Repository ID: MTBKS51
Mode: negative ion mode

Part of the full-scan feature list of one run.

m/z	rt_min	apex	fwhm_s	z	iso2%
388.045	1.74	2.6e1	5	-	-
179.887	1.74	2.5e1	5	-	-
479.966	1.74	1.5e1	5	-	-
484.913	1.74	1.4e1	8	-	-
330.984	1.74	1.3e1	6	-	-
763.043	1.74	1.3e1	5	-	-
266.898	1.75	3.6e1	3	-	-
819.017	1.75	1.1e1	3	-	-
152.900	1.77	2.5e1	5	-	-
1075.331	1.78	2.1e1	3	-	-
454.943	1.78	1.0e1	5	-	-
152.895	1.78	2.6e1	6	-	-
160.895	1.79	1.0e1	4	-	-
116.931	1.80	3.1e1	8	-	-
566.051	1.80	7.1e0	4	-	-
540.051	1.80	6.1e0	3	-	-
647.046	1.81	5.1e0	3	-	-
128.032	1.82	1.6e1	6	-	-
1207.383	1.83	4.4e1	4	-	-
134.989	1.83	4.1e0	5	-	-
102.950	1.84	8.1e0	4	-	-
383.106	1.85	1.3e1	5	-	-
309.124	1.86	1.2e1	4	-	-
145.933	1.86	5.1e0	5	-	-
736.030	1.87	1.6e1	5	-	-
766.232	1.87	1.2e1	3	-	-
111.014	1.87	5.1e0	9	-	-
758.030	1.87	5.1e0	5	-	-
338.056	1.88	4.0e1	3	-	-
180.067	1.88	3.1e1	3	-	-
309.118	1.88	1.8e1	5	-	-
674.064	1.88	1.7e1	4	-	-
150.040	1.88	8.1e0	5	-	-
143.045	1.88	6.1e0	5	-	-
1248.288	1.88	6.1e0	3	-	-
702.014	1.89	2.2e1	5	-	-
973.171	1.89	2.1e1	4	-	-
1341.433	1.89	1.9e1	3	-	-
1331.145	1.89	1.8e1	3	-	-
637.116	1.89	1.7e1	4	-	-
162.895	1.89	1.4e1	3	-	-
1262.273	1.89	1.2e1	2	-	-
652.095	1.89	1.0e1	5	-	-
554.077	1.89	2.8e1	4	-	-
747.066	1.89	1.8e1	3	1	-
183.014	1.89	1.5e1	6	-	-
737.027	1.89	1.4e1	4	-	-
610.029	1.89	6.7e0	5	-	-
636.102	1.90	2.7e1	4	-	-
117.019	1.90	1.7e1	4	-	-
632.196	1.90	1.4e1	4	-	-
820.991	1.90	4.4e0	7	-	-
669.193	1.91	3.5e1	3	-	-
404.080	1.91	2.2e1	3	-	-
669.703	1.91	1.7e1	3	-	-
142.053	1.91	6.1e0	3	-	-
115.922	1.92	9.1e0	8	-	-
565.054	1.94	2.2e1	3	-	-
342.105	1.94	4.1e0	6	-	-
340.110	1.96	8.2e0	4	-	-
566.044	1.96	8.1e0	5	-	-
765.230	1.97	2.3e1	4	-	-
103.922	1.97	9.0e0	3	-	-
262.863	1.97	6.1e0	3	-	-
260.024	1.98	2.4e1	4	-	-
861.219	1.98	9.1e0	4	-	-
777.231	1.99	3.7e1	5	-	-
146.939	1.99	9.1e0	7	-	-
490.068	2.00	2.5e1	6	-	-
102.953	2.00	1.4e1	11	-	-
152.902	2.00	1.4e1	7	-	-
520.081	2.01	4.4e1	3	-	-
701.118	2.01	1.2e1	6	-	-
665.061	2.02	3.4e1	5	-	-
132.872	2.02	7.1e0	7	-	-
156.897	2.02	6.1e0	6	-	-
1314.424	2.03	6.1e0	5	-	-
113.025	2.03	5.1e0	6	-	-
456.939	2.04	9.5e0	4	-	-
686.176	2.05	2.6e1	4	-	-
635.103	2.05	1.1e1	3	-	-
666.054	2.05	9.1e0	5	-	-
1079.337	2.05	7.1e0	7	-	-
662.185	2.05	6.9e0	4	-	-
282.090	2.05	1.9e1	3	-	-
162.063	2.05	1.6e1	4	-	-
740.113	2.05	4.1e0	4	-	-
134.867	2.05	4.1e0	5	-	-
582.146	2.06	1.1e1	5	-	-
218.873	2.06	8.3e0	6	-	-
229.023	2.06	5.1e0	5	-	-
360.028	2.07	3.9e1	3	-	-
173.874	2.08	9.1e0	3	-	-
661.189	2.09	1.8e1	6	-	-
698.105	2.10	2.1e1	2	-	-
103.919	2.10	1.3e1	11	-	-
778.220	2.10	1.2e1	5	-	-
102.948	2.11	1.7e1	15	-	-
394.024	2.11	1.2e1	3	-	-
145.934	2.12	6.7e0	8	-	-
